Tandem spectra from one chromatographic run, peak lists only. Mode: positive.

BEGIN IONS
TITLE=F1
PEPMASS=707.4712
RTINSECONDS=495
175.1375 100
117.0956 95
233.1785 65
521.3018 49
389.2546 47
695.4164 43
637.3738 42
405.2142 41
313.2001 36
704.4498 35
579.3390 34
447.2934 33
463.2541 31
99.0867 29
115.0799 28
103.0427 28
505.3328 28
131.0762 27
87.0495 27
157.1084 25
331.2147 22
347.1679 22
678.4478 22
81.0370 21
371.2392 21
255.1649 19
191.0965 19
157.1266 19
705.4536 16
696.4233 15
679.4541 15
184.0779 15
678.9604 15
289.1279 14
186.1284 13
END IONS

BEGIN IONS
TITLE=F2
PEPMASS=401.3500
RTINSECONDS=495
109.0696 100
97.0698 63
401.3443 35
383.3324 26
299.2398 16
123.0846 16
159.1214 10
95.0910 9
121.1058 9
161.1370 9
365.3228 9
135.1210 8
177.1307 8
110.0728 8
133.1059 8
149.1370 8
384.3364 7
81.0758 7
109.1059 7
147.1217 7
271.2089 7
107.0904 6
123.1214 6
173.1352 6
163.1158 6
145.1049 5
253.1989 5
175.1534 5
119.0908 5
281.2292 4
189.1669 4
163.1516 4
203.1832 4
201.1672 4
END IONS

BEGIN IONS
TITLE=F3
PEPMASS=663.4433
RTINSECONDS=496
117.0953 100
103.0441 63
233.1767 54
433.2393 53
175.1353 52
661.4604 50
389.2512 50
549.3246 45
375.2015 42
186.1259 38
634.4335 37
491.2832 36
447.2931 33
607.3640 33
157.1267 27
313.2022 26
317.1613 22
99.0847 20
179.1017 20
331.2105 20
505.3271 19
660.4482 19
157.1082 19
608.3682 17
87.0488 17
492.2882 16
550.3297 15
255.1590 14
634.9228 14
563.3759 14
635.4327 14
371.2453 14
161.0872 13
390.2472 12
115.0796 12
434.2377 12
END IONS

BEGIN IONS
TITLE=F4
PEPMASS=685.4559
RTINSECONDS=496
117.0955 100
175.1356 89
157.1087 64
535.3101 50
651.3938 49
233.1793 48
419.2236 42
389.2542 42
477.2722 40
593.3528 40
313.2007 36
361.1851 36
87.0501 33
103.0442 32
131.0752 31
255.1589 29
215.1475 27
656.4401 27
505.3353 25
99.0857 25
177.1178 25
115.0800 24
205.1092 23
147.0682 22
331.2087 22
447.2927 21
371.2397 20
656.9468 20
303.1502 17
652.3961 16
133.0889 16
186.1263 16
536.3119 15
END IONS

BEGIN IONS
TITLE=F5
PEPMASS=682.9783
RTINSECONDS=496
679.4570 100
175.1370 68
117.0950 56
679.9603 47
103.0437 37
233.1767 33
389.2532 27
99.0845 25
593.3526 24
157.1089 23
477.2662 23
447.2910 23
115.0799 21
87.0511 21
651.3928 20
535.3055 20
419.2285 18
157.1284 17
680.4567 17
147.0693 16
186.1285 16
313.2054 15
371.2426 15
678.9624 15
137.1126 14
291.2185 13
255.1639 13
361.1847 13
625.7443 12
656.4519 11
108.0910 10
681.4565 10
331.2117 9
205.1095 9
679.7603 8
133.0930 8
END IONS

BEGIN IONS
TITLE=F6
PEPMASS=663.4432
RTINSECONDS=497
117.0957 100
103.0445 68
375.1985 63
433.2440 58
491.2871 52
175.1367 51
549.3246 42
389.2529 40
661.4541 40
313.2016 39
634.4296 38
634.9290 37
607.3645 36
233.1761 33
161.0827 29
447.2959 29
331.2090 28
157.1269 24
317.1608 21
563.3766 20
99.0864 19
157.1067 19
81.0365 17
608.3696 17
660.4432 15
87.0485 15
505.3379 15
371.2429 14
115.0794 13
487.3219 13
545.3678 11
638.9969 11
59.0570 11
131.0741 10
550.3297 10
429.2814 10
END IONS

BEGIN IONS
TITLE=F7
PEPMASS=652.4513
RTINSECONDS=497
117.0964 100
433.2433 74
175.1374 71
491.2870 65
549.3254 62
103.0435 48
649.4113 45
650.4061 44
375.2050 39
115.0803 39
607.3705 35
99.0850 30
161.0842 27
492.2853 27
233.1779 26
649.4761 26
434.2435 26
157.1287 24
608.3645 22
389.2527 22
447.2963 20
157.1043 20
59.0568 19
131.0774 18
331.2117 17
550.3247 17
596.4024 17
108.0889 17
371.2366 17
477.3061 17
87.0466 16
317.1626 16
619.4023 15
593.3914 14
649.9470 14
END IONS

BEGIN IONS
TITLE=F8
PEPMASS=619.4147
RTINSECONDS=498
619.4056 100
337.2380 73
583.3947 35
583.8975 20
307.2280 14
338.2423 14
279.2323 12
175.1368 11
540.0081 10
584.3983 9
131.0741 9
117.0958 8
217.2003 6
477.9883 5
461.2763 5
261.2232 5
558.0185 5
235.2088 4
403.2339 4
109.1036 4
616.3837 4
313.2006 4
447.2925 4
108.0905 4
617.4229 4
616.4234 4
583.3252 4
135.1209 3
297.2526 3
253.2153 3
584.9095 3
327.1819 3
END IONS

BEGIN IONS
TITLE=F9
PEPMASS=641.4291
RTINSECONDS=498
117.0955 100
175.1371 74
612.4133 71
563.3384 59
389.2516 57
612.9197 55
117.0595 53
233.1789 45
389.2176 43
621.3860 43
313.2037 38
331.1714 37
99.0838 36
447.2580 36
505.3030 34
115.0788 31
447.2931 27
157.1270 25
186.1276 25
87.0471 24
505.3424 24
133.0906 20
564.3436 18
81.0373 17
506.3043 17
108.0911 17
331.2123 17
613.4229 16
639.3955 16
101.1016 15
176.1409 15
371.2428 14
371.2113 14
390.2297 13
131.0749 13
255.1582 13
END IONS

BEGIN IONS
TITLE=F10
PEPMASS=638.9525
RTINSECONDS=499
117.0956 100
175.1365 78
621.3856 41
447.2560 40
389.2169 39
612.4178 38
233.1786 37
563.3466 34
117.0607 32
108.0897 28
505.3029 27
157.1263 25
612.9203 24
635.4236 24
99.0840 23
505.3370 22
331.2140 20
313.2015 20
506.3128 19
176.1418 16
447.2939 16
115.0793 16
635.7286 15
186.1269 15
448.2637 15
387.2403 14
581.7185 14
371.2425 14
487.3266 13
613.4156 13
291.2195 12
331.1789 12
564.3460 12
605.4080 12
636.0820 12
291.1765 11
END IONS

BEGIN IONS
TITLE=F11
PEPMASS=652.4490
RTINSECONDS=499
649.4238 100
117.0945 96
650.4062 87
175.1375 78
649.9198 67
115.0790 62
648.9156 54
157.1266 53
233.1783 50
103.0450 48
477.3009 44
447.2879 42
650.7379 42
607.3613 39
133.0906 38
313.1982 38
389.2531 36
87.0500 36
433.2434 33
99.0842 32
593.3873 31
108.0932 30
375.2018 30
535.3494 30
549.3331 30
419.2608 27
596.0669 27
491.2773 26
621.4073 26
563.3707 25
234.1838 22
492.2867 22
205.1441 21
487.3337 21
361.2221 21
596.3980 21
END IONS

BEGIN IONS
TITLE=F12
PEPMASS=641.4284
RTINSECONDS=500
641.4188 100
612.4155 4
117.0960 4
175.1367 4
612.9177 3
389.2201 3
447.2585 3
505.2993 2
117.0587 2
233.1792 2
389.2526 2
621.3851 2
563.3470 2
505.3343 1
331.2097 1
313.1992 1
157.1060 1
186.1265 1
331.1784 1
255.1597 1
371.2423 1
613.4152 1
622.3950 1
177.1184 1
545.3633 1
448.2683 1
390.2569 1
291.2151 1
99.0843 1
115.0785 1
564.3491 1
613.9212 1
133.0908 1
END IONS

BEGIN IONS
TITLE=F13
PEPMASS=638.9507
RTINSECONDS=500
117.0955 100
175.1361 92
612.4178 92
117.0590 66
447.2563 62
389.2163 57
563.3403 54
389.2559 48
505.2985 47
447.2971 45
115.0798 43
233.1785 41
612.9141 40
621.3817 36
157.1093 36
331.1767 35
581.2429 34
313.2022 32
186.1275 31
505.3385 31
635.4273 29
331.2173 29
613.4211 28
635.9281 27
175.1027 24
622.3930 23
390.2175 23
87.0499 22
99.0843 21
636.0657 21
637.3058 19
635.7293 18
118.0990 17
108.0911 17
371.2444 16
564.3464 15
END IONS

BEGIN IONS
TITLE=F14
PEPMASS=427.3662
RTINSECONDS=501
165.0949 100
177.0954 14
205.1264 13
149.1004 11
166.0991 11
191.1088 11
163.1175 10
203.1111 7
231.1415 6
137.1012 5
201.1317 5
217.1266 5
97.1068 5
206.1315 5
95.0910 5
109.1064 4
131.0892 4
END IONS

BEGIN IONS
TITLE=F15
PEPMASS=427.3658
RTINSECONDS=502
165.0953 100
191.1116 14
205.1244 12
149.1005 10
177.0956 10
166.0989 9
203.1107 8
163.1152 7
203.1471 5
151.0795 4
END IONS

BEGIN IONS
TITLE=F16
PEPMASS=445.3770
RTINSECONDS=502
165.0954 100
205.1251 16
149.1021 15
177.0934 14
427.3609 12
191.1112 12
166.0982 12
221.0459 11
163.1160 9
203.1113 8
217.1258 8
231.1410 7
189.0954 7
109.1068 7
206.1275 7
428.3654 6
95.0921 6
150.1006 6
179.1165 6
83.0901 5
233.1546 5
151.0817 5
219.1433 5
178.1021 5
177.1273 5
203.1461 5
414.2689 4
121.1035 4
232.1530 4
END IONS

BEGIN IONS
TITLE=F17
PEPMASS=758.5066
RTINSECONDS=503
117.0958 100
175.1376 83
157.1071 64
233.1782 62
389.2549 61
739.4468 60
186.1272 55
447.2921 47
623.3634 43
681.4051 42
507.2782 40
391.1979 39
157.1262 37
333.1546 36
449.2381 35
565.3208 34
99.0851 32
505.3359 30
313.2016 28
133.0908 28
331.2101 26
108.0910 23
103.0432 22
255.1614 20
158.0782 20
87.0505 17
448.2976 16
682.4145 16
371.2418 16
621.4271 15
713.9595 15
177.1198 15
740.4449 15
729.4897 15
118.0985 13
89.0639 13
END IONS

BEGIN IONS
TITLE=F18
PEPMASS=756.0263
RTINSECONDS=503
175.1371 100
117.0953 99
752.5054 93
233.1778 71
753.0095 46
739.4462 44
623.3647 40
389.2534 34
565.3210 34
711.9598 32
99.0863 31
103.0446 31
157.1272 30
186.1282 30
681.4048 29
447.2922 28
157.1071 28
133.0902 27
449.2395 26
115.0789 26
313.2010 24
87.0500 21
391.1950 20
752.0089 19
753.5046 18
137.1129 18
331.2137 17
187.1002 17
234.1839 17
108.0919 16
158.0773 15
505.3439 15
507.2760 15
118.0988 14
740.4398 14
563.3734 14
END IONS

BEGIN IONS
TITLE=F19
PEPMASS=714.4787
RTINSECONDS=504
117.0956 100
175.1370 64
389.2515 46
651.3943 45
477.2701 44
233.1768 42
186.1282 42
419.2271 41
535.3110 39
593.3522 38
709.4337 38
447.2945 37
157.1089 36
99.0851 31
157.1262 30
361.1814 29
215.1492 27
505.3365 27
108.0912 26
103.0438 26
313.2013 23
115.0789 21
147.0672 21
685.4608 21
331.2121 19
172.0956 17
87.0501 16
594.3531 15
205.1107 14
177.1222 14
685.9628 14
176.1393 13
710.4352 12
621.4141 12
89.0657 12
652.3990 12
END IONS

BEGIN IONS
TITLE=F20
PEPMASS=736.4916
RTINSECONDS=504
117.0952 100
175.1367 82
695.4179 62
447.2940 47
233.1784 46
579.3369 45
463.2530 39
405.2104 39
313.2010 39
103.0425 38
389.2521 38
186.1293 38
637.3788 37
99.0853 36
157.1256 35
521.2936 31
115.0794 31
331.2117 31
347.1695 30
505.3340 30
87.0491 22
157.1084 22
563.3791 22
371.2399 20
163.0999 20
133.0895 19
81.0372 19
165.0850 19
638.3851 18
215.1490 17
580.3430 17
244.1704 17
707.4745 15
249.1367 15
696.4249 14
END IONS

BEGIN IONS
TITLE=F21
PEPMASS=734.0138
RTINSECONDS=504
117.0953 100
175.1369 88
730.4901 73
186.1286 48
695.4233 48
233.1779 43
157.1267 42
389.2522 40
637.3794 38
306.2816 34
313.2020 34
579.3315 33
521.2888 32
87.0501 31
463.2560 31
405.2097 31
103.0431 31
115.0794 29
730.9979 29
99.0855 26
108.0906 25
249.1336 23
505.3332 23
447.2939 23
707.4771 22
347.1717 20
133.0920 19
371.2431 18
331.2126 18
163.1000 17
81.0362 16
176.1397 16
638.3832 15
563.3790 14
707.9725 14
621.4224 13
END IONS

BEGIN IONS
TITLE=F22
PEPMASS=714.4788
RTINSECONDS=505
117.0954 100
175.1366 62
389.2555 57
593.3511 54
709.4321 49
419.2286 45
651.3956 45
233.1790 42
535.3116 41
447.2930 40
157.1075 40
477.2676 39
361.1852 34
157.1257 33
103.0433 30
331.2106 30
186.1282 29
99.0849 28
87.0483 26
313.2018 26
147.0708 23
505.3362 23
255.1607 19
291.2209 19
685.4622 18
652.3995 18
205.1111 18
710.4386 18
594.3541 15
371.2435 15
536.3127 14
390.2571 14
115.0812 13
303.1444 13
215.1509 12
101.1014 12
END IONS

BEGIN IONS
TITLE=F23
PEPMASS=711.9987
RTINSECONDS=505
117.0954 100
175.1366 85
103.0444 39
233.1776 37
99.0854 36
593.3524 36
477.2685 35
535.3101 34
709.4362 33
651.3963 33
419.2287 33
389.2510 33
157.1251 32
157.1074 31
115.0798 31
361.1853 31
447.2948 30
708.4783 29
331.2120 26
313.2042 25
505.3348 24
186.1270 19
147.0696 19
205.1101 18
81.0379 18
108.0907 16
710.4444 15
685.4623 15
59.0567 14
87.0488 13
487.3228 13
563.3796 13
255.1600 13
652.3944 12
303.1449 12
291.2197 12
END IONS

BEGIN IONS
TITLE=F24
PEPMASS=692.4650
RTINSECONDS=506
117.0953 100
175.1371 82
433.2461 47
186.1295 47
607.3685 45
233.1799 44
447.2952 44
389.2521 42
549.3259 41
491.2844 40
157.1237 40
665.4066 40
157.1097 39
375.1992 28
103.0435 26
331.2160 25
99.0855 24
313.2002 24
371.2433 24
505.3349 24
663.9568 24
108.0917 23
87.0504 20
663.4476 18
689.4429 18
115.0804 17
608.3651 16
666.4163 16
161.0853 15
215.1505 15
492.2866 14
563.3764 14
177.1174 13
690.4561 13
550.3335 13
END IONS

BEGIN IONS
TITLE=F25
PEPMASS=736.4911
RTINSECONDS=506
117.0957 100
175.1375 68
695.4197 44
157.1098 38
389.2554 38
637.3791 32
313.1987 31
447.2943 31
115.0793 28
505.3363 28
186.1284 26
103.0435 26
133.0921 26
463.2541 25
99.0850 25
521.2964 25
347.1698 25
405.2130 24
371.2386 23
233.1791 22
579.3403 21
331.2100 20
131.0755 15
563.3760 15
215.1488 14
580.3353 14
81.0374 12
679.4678 12
707.4794 12
163.1010 11
696.4286 11
621.4165 11
87.0488 11
390.2531 10
429.2821 10
END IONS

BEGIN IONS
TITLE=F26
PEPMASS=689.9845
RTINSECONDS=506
117.0962 100
175.1373 64
389.2533 40
233.1777 38
607.3680 31
665.4141 31
549.3261 30
87.0504 28
103.0435 27
433.2468 27
663.4527 26
447.2946 25
157.1269 24
186.1294 24
375.2029 22
115.0805 21
161.0856 20
99.0850 19
157.1075 19
108.0914 18
331.2105 17
491.2847 16
313.2015 16
215.1481 13
81.0369 13
176.1406 12
317.1550 11
371.2464 11
563.3632 11
608.3685 11
255.1589 11
505.3337 10
208.1228 10
663.9483 10
621.4214 10
137.1130 9
END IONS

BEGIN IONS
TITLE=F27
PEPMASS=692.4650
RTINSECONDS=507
117.0959 100
175.1371 72
389.2546 46
433.2446 45
665.4095 44
491.2839 43
103.0437 42
607.3651 42
375.2011 36
447.2947 35
549.3259 34
186.1283 33
233.1785 33
157.1085 28
157.1262 25
313.2010 25
331.2094 23
87.0497 22
99.0857 21
663.4521 20
371.2423 20
505.3360 18
608.3725 17
108.0906 16
317.1591 16
666.4134 16
161.0862 14
448.2977 14
663.9544 14
429.2851 12
291.2189 12
133.0924 12
550.3361 11
390.2549 10
506.3412 10
563.3732 9
END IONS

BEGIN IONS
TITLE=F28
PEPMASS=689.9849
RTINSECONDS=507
117.0958 100
175.1369 76
233.1803 48
375.2006 44
665.4147 41
389.2539 38
157.1254 37
549.3259 35
491.2851 35
607.3674 34
99.0850 33
313.2006 31
103.0436 31
433.2432 29
186.1302 29
447.2976 28
505.3356 27
161.0850 24
686.4620 21
663.4529 20
663.9524 18
115.0804 17
133.0911 17
563.3738 16
179.1008 15
331.2115 15
608.3691 14
219.1275 14
630.4175 14
87.0514 13
666.4146 13
448.2967 11
118.0965 11
429.2775 11
550.3270 11
89.0659 10
END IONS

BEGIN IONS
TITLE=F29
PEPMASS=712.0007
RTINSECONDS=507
117.0966 100
708.4794 99
175.1362 78
709.4644 76
709.1237 69
708.9828 61
708.7891 49
233.1773 45
651.3942 44
157.1259 40
447.2958 35
593.3516 35
477.2738 34
389.2534 34
535.3062 33
115.0793 32
103.0441 30
99.0853 30
419.2258 29
361.1875 28
707.9807 26
205.1120 24
505.3402 24
709.7878 21
186.1296 21
331.2165 20
147.0701 19
710.4384 19
133.0893 17
131.0766 16
313.2059 16
291.2205 16
81.0365 15
709.9761 14
685.4637 14
371.2459 14
END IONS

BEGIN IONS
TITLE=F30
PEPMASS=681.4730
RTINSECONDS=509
679.4373 100
679.7734 100
117.0952 80
175.1382 66
103.0440 60
157.1261 56
549.3203 50
491.2831 48
665.4066 46
99.0856 44
433.2471 42
115.0810 32
678.4465 31
108.0920 29
161.0845 26
233.1753 25
607.3640 25
133.0911 21
447.2907 21
389.2558 21
177.1168 20
87.0505 19
375.2068 18
620.4174 17
678.9423 17
234.1825 17
505.3368 17
608.3685 16
648.4257 14
361.2289 14
666.4177 14
186.1294 14
620.0908 14
END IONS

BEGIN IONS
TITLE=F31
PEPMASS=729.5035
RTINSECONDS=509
306.2826 100
117.0956 90
175.1371 71
131.0740 42
447.2990 38
186.1293 38
389.2543 38
233.1780 36
157.1083 36
565.3632 35
87.0492 35
177.1166 34
623.3993 34
115.0789 34
681.4394 32
505.3341 31
157.1270 31
371.2396 26
391.2310 24
99.0837 23
333.1935 23
449.2793 22
725.9445 22
507.3152 21
307.2815 21
89.0650 20
726.4681 20
331.2081 19
313.2040 17
563.3626 17
692.4482 17
692.9521 14
392.2311 13
215.1507 13
390.2575 13
END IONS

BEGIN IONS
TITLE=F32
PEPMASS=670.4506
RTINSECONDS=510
117.0958 100
447.2562 71
175.1374 66
389.2524 59
117.0593 46
641.4376 41
505.3037 37
389.2173 36
563.3455 34
157.1067 34
233.1782 34
186.1276 32
157.1270 30
99.0847 27
331.1743 25
115.0807 25
621.3798 24
313.2011 21
641.9309 20
448.2643 18
448.2963 17
331.2098 17
87.0492 17
622.4014 16
255.1590 15
371.2140 15
175.1018 15
371.2387 14
81.0760 14
89.0649 13
177.1210 13
564.3436 12
176.1403 11
END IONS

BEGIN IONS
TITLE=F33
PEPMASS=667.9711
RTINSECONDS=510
117.0958 100
175.1370 84
665.0972 80
664.7654 63
233.1780 55
389.2176 49
665.4404 48
117.0602 48
505.3080 46
641.4373 42
447.2606 41
447.2904 37
621.3898 35
157.1259 31
563.3441 28
389.2525 28
175.0998 27
157.1082 26
186.1267 24
331.1832 22
313.2008 21
641.9324 21
664.4584 21
665.7653 20
108.0903 20
115.0803 19
448.2617 17
487.3283 16
564.3436 15
291.2227 13
664.9604 12
176.1392 12
622.3896 12
99.0855 11
END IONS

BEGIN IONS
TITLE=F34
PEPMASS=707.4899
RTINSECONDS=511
117.0966 100
175.1372 61
670.4385 52
133.0910 51
131.0761 50
447.2946 42
670.9457 41
695.4529 33
389.2534 33
186.1288 31
233.1773 31
99.0871 31
405.2419 30
579.3737 27
115.0805 25
403.2309 24
313.2011 21
649.7675 20
157.1086 19
521.3309 19
637.4118 19
191.1308 19
638.4182 17
184.0758 16
703.9538 16
103.0798 15
390.2641 15
505.3346 15
705.4524 15
103.0429 15
87.0502 14
371.2462 14
387.2393 14
580.3893 14
463.2904 14
506.3376 13
END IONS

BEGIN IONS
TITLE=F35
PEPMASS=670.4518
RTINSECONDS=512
117.0956 100
175.1371 72
641.4376 64
389.2166 62
389.2538 61
447.2917 57
447.2623 51
505.3030 47
621.3812 47
563.3424 45
641.9390 40
233.1778 38
313.2025 36
117.0585 34
505.3376 31
186.1289 31
157.1093 30
157.1234 29
331.2093 21
99.0848 20
622.3848 19
506.3046 19
255.1592 18
642.4420 18
175.0987 18
371.2430 17
331.1772 17
115.0805 17
564.3412 15
610.4114 14
118.1001 13
390.2561 13
291.2200 13
133.0906 13
END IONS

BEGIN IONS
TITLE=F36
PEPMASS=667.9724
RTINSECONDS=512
664.7666 100
665.0992 94
117.0958 87
665.4363 71
175.1376 51
447.2613 46
233.1789 39
389.2551 38
117.0592 35
389.2171 32
157.1282 31
99.0848 31
665.7671 28
186.1267 27
641.4432 27
505.3073 22
157.1069 22
563.3438 21
563.3737 21
621.3825 21
641.9421 20
87.0483 20
664.4491 18
331.2104 18
506.3026 18
175.1004 17
115.0801 17
664.9548 15
331.1773 14
642.4332 14
666.1082 14
622.3820 14
291.2196 13
108.0903 12
448.2614 12
610.0714 12
END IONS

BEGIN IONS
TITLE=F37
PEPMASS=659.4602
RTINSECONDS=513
117.0954 100
505.3018 72
447.2581 64
117.0586 63
389.2182 58
133.0910 51
563.3444 47
621.3788 46
175.1366 44
115.0802 43
157.1268 41
233.1786 35
175.1011 28
89.0644 25
99.0857 25
313.2047 23
506.3017 22
87.0489 21
313.1704 19
564.3531 18
622.3906 18
177.1185 18
186.1270 17
108.0915 17
81.0367 17
331.2114 16
657.4739 14
657.4293 14
166.0953 14
656.4062 13
507.3096 13
393.2092 13
END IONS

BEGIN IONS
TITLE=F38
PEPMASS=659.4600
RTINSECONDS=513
117.0960 100
175.1364 57
389.2184 45
621.3839 41
563.3394 39
87.0504 36
117.0600 34
505.2965 33
657.4726 31
133.0902 28
233.1779 27
447.2612 26
313.2000 24
99.0855 22
115.0792 22
157.1260 22
389.2527 22
564.3440 20
157.1092 19
622.3878 18
331.2120 17
233.1419 15
375.2306 15
390.2189 15
506.3043 15
89.0650 14
549.3650 14
108.0912 14
255.1566 14
491.3179 14
449.2651 13
177.1155 13
656.0797 13
656.4266 13
END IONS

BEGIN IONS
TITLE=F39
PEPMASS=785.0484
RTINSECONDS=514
117.0957 100
781.5251 79
175.1365 72
233.1795 49
782.0297 41
157.1084 39
739.4451 38
157.1253 38
681.4034 36
781.0262 35
103.0447 34
158.0790 33
186.1292 31
99.0855 28
389.2499 27
782.5344 25
565.3217 24
87.0498 24
115.0807 21
447.2942 21
505.3411 20
391.1999 19
108.0915 19
333.1551 19
507.2790 18
331.2157 17
449.2407 17
313.2003 17
623.3617 16
740.4532 15
215.1467 15
371.2430 15
563.3785 13
187.1002 13
207.1250 13
682.4074 13
END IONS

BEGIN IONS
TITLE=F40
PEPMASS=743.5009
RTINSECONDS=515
117.0955 100
175.1363 63
233.1786 45
593.3502 40
389.2546 37
709.4324 36
477.2679 35
651.3947 35
447.2940 35
186.1275 33
419.2281 32
505.3371 26
313.2007 25
87.0499 25
157.1274 24
99.0851 24
157.1071 23
535.3095 23
103.0434 22
361.1842 21
710.4387 19
652.3950 18
331.2142 16
115.0793 15
172.0943 15
255.1607 14
215.1475 13
205.1119 12
108.0917 12
390.2591 12
621.4151 12
291.2193 10
563.3774 10
177.1183 10
371.2409 10
END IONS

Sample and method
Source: Mus musculus
Acquired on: impact
Sample: method: LC-MS C18 positive ESI, maXis Impact; latitude and longitude as deposited: 32.84 N, 117.26 W; extract: 50% methanol; treatment: uninfected control; health: healthy; material: feces; infection phase: post; time: day 17 post-infection
